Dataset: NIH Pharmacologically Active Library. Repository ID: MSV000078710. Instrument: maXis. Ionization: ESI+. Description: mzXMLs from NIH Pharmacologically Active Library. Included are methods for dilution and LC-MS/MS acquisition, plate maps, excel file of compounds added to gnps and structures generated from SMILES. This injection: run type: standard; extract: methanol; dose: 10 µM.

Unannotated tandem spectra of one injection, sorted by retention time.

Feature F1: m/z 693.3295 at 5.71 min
| m/z | rel. int. |
|---|---|
| 177.023 | 7 |
| 210.121 | 8 |
| 232.924 | 7 |
| 233.090 | 16 |
| 234.094 | 6 |
| 251.921 | 7 |
| 288.911 | 6 |
| 289.151 | 100 |
| 290.148 | 11 |
| 291.155 | 7 |
| 292.113 | 6 |
| 307.160 | 13 |
| 309.167 | 6 |
| 343.057 | 8 |
| 369.972 | 6 |
| 379.857 | 7 |
| 385.026 | 7 |
| 392.889 | 7 |
| 414.834 | 6 |
| 429.124 | 9 |
| 595.782 | 8 |
| 611.322 | 6 |

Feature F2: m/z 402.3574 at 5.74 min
| m/z | rel. int. |
|---|---|
| 105.064 | 10 |
| 114.085 | 12 |
| 118.973 | 10 |
| 131.072 | 10 |
| 133.071 | 10 |
| 133.099 | 13 |
| 138.091 | 14 |
| 139.844 | 11 |
| 149.133 | 10 |
| 157.092 | 11 |
| 160.988 | 11 |
| 171.099 | 13 |
| 203.103 | 10 |
| 213.915 | 10 |
| 220.882 | 11 |
| 251.131 | 10 |
| 283.258 | 100 |
| 284.264 | 19 |
| 314.848 | 12 |
| 347.128 | 15 |
| 374.268 | 12 |
| 383.994 | 10 |

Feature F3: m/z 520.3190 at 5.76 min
| m/z | rel. int. |
|---|---|
| 91.057 | 30 |
| 106.066 | 30 |
| 109.095 | 29 |
| 118.063 | 46 |
| 194.122 | 36 |
| 195.140 | 30 |
| 196.112 | 100 |
| 204.991 | 36 |
| 224.122 | 28 |
| 241.016 | 28 |
| 266.170 | 58 |
| 279.194 | 30 |
| 280.186 | 43 |
| 281.198 | 30 |
| 297.210 | 56 |
| 298.220 | 53 |
| 304.179 | 29 |
| 308.862 | 28 |
| 325.084 | 32 |
| 451.483 | 36 |
| 461.172 | 33 |
| 520.320 | 29 |

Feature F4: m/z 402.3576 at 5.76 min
| m/z | rel. int. |
|---|---|
| 120.088 | 41 |
| 154.058 | 27 |
| 155.098 | 40 |
| 175.114 | 25 |
| 200.888 | 28 |
| 205.907 | 23 |
| 208.121 | 23 |
| 227.179 | 34 |
| 233.100 | 29 |
| 241.065 | 38 |
| 250.999 | 25 |
| 254.146 | 25 |
| 254.178 | 29 |
| 254.886 | 26 |
| 256.222 | 34 |
| 279.985 | 23 |
| 282.147 | 23 |
| 283.266 | 100 |
| 289.168 | 42 |
| 291.905 | 50 |
| 357.156 | 31 |
| 359.866 | 45 |

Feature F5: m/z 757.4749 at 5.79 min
| m/z | rel. int. |
|---|---|
| 213.171 | 13 |
| 220.932 | 11 |
| 257.119 | 17 |
| 258.772 | 11 |
| 265.205 | 14 |
| 317.184 | 11 |
| 360.898 | 12 |
| 373.142 | 13 |
| 378.834 | 12 |
| 380.956 | 11 |
| 386.379 | 21 |
| 448.486 | 16 |
| 449.173 | 15 |
| 450.773 | 11 |
| 472.059 | 11 |
| 509.201 | 12 |
| 539.340 | 13 |
| 541.825 | 11 |
| 562.124 | 12 |
| 691.074 | 12 |
| 703.013 | 11 |
| 757.470 | 100 |

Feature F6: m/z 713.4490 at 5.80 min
| m/z | rel. int. |
|---|---|
| 81.089 | 22 |
| 215.099 | 19 |
| 217.083 | 15 |
| 294.923 | 15 |
| 338.872 | 17 |
| 345.214 | 14 |
| 360.925 | 20 |
| 375.981 | 17 |
| 392.456 | 14 |
| 393.248 | 14 |
| 405.155 | 14 |
| 464.260 | 15 |
| 469.313 | 15 |
| 521.050 | 17 |
| 527.613 | 25 |
| 569.662 | 15 |
| 589.049 | 14 |
| 634.130 | 14 |
| 641.333 | 14 |
| 658.794 | 14 |
| 684.414 | 15 |
| 713.443 | 100 |

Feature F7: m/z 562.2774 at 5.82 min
| m/z | rel. int. |
|---|---|
| 105.069 | 14 |
| 120.079 | 18 |
| 132.079 | 12 |
| 200.980 | 9 |
| 201.984 | 12 |
| 202.991 | 20 |
| 203.982 | 12 |
| 204.020 | 12 |
| 204.988 | 9 |
| 214.985 | 10 |
| 224.023 | 9 |
| 226.994 | 9 |
| 238.987 | 14 |
| 257.002 | 100 |
| 258.005 | 19 |
| 258.998 | 32 |
| 261.012 | 13 |
| 268.056 | 10 |
| 271.045 | 11 |
| 303.025 | 11 |
| 394.099 | 9 |
| 562.271 | 64 |

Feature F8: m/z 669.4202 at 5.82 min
| m/z | rel. int. |
|---|---|
| 127.041 | 7 |
| 128.948 | 6 |
| 171.063 | 6 |
| 230.114 | 13 |
| 233.898 | 8 |
| 262.167 | 6 |
| 292.948 | 6 |
| 303.129 | 7 |
| 331.177 | 8 |
| 354.930 | 6 |
| 356.890 | 7 |
| 361.174 | 6 |
| 405.179 | 7 |
| 407.186 | 9 |
| 409.187 | 7 |
| 419.367 | 7 |
| 420.216 | 6 |
| 424.359 | 7 |
| 461.823 | 6 |
| 486.798 | 6 |
| 536.815 | 7 |
| 669.415 | 100 |

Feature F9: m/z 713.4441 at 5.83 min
| m/z | rel. int. |
|---|---|
| 133.068 | 31 |
| 149.011 | 30 |
| 178.983 | 29 |
| 193.090 | 35 |
| 199.090 | 36 |
| 233.180 | 29 |
| 268.052 | 36 |
| 319.941 | 57 |
| 331.180 | 31 |
| 347.173 | 30 |
| 406.811 | 30 |
| 407.172 | 50 |
| 463.274 | 25 |
| 469.093 | 23 |
| 491.800 | 29 |
| 553.891 | 31 |
| 558.092 | 25 |
| 589.948 | 30 |
| 595.803 | 30 |
| 597.003 | 26 |
| 711.445 | 29 |
| 713.440 | 100 |

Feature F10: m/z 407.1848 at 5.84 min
| m/z | rel. int. |
|---|---|
| 71.966 | 35 |
| 75.080 | 31 |
| 97.859 | 32 |
| 105.066 | 51 |
| 133.065 | 64 |
| 139.955 | 32 |
| 149.111 | 36 |
| 170.101 | 32 |
| 178.959 | 43 |
| 212.932 | 32 |
| 214.125 | 38 |
| 215.061 | 37 |
| 231.133 | 32 |
| 250.120 | 32 |
| 267.183 | 38 |
| 272.151 | 32 |
| 298.902 | 41 |
| 331.866 | 49 |
| 343.275 | 34 |
| 367.172 | 33 |
| 404.278 | 38 |
| 407.180 | 100 |

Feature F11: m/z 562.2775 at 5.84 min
| m/z | rel. int. |
|---|---|
| 94.083 | 9 |
| 120.078 | 11 |
| 132.077 | 9 |
| 166.007 | 9 |
| 182.966 | 10 |
| 196.031 | 12 |
| 202.987 | 8 |
| 203.981 | 11 |
| 212.980 | 23 |
| 228.973 | 16 |
| 238.988 | 11 |
| 257.002 | 52 |
| 258.002 | 13 |
| 259.002 | 24 |
| 259.993 | 11 |
| 271.045 | 13 |
| 275.016 | 10 |
| 277.005 | 10 |
| 303.026 | 12 |
| 323.061 | 10 |
| 394.085 | 17 |
| 562.274 | 100 |

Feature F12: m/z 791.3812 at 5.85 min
| m/z | rel. int. |
|---|---|
| 117.096 | 7 |
| 153.888 | 6 |
| 163.977 | 8 |
| 178.901 | 9 |
| 207.031 | 7 |
| 256.944 | 6 |
| 263.122 | 7 |
| 302.207 | 6 |
| 317.078 | 8 |
| 326.669 | 7 |
| 355.132 | 8 |
| 362.189 | 6 |
| 366.943 | 6 |
| 390.286 | 6 |
| 400.843 | 7 |
| 407.024 | 8 |
| 407.182 | 100 |
| 408.184 | 26 |
| 409.188 | 16 |
| 423.158 | 8 |
| 528.601 | 7 |
| 530.800 | 7 |
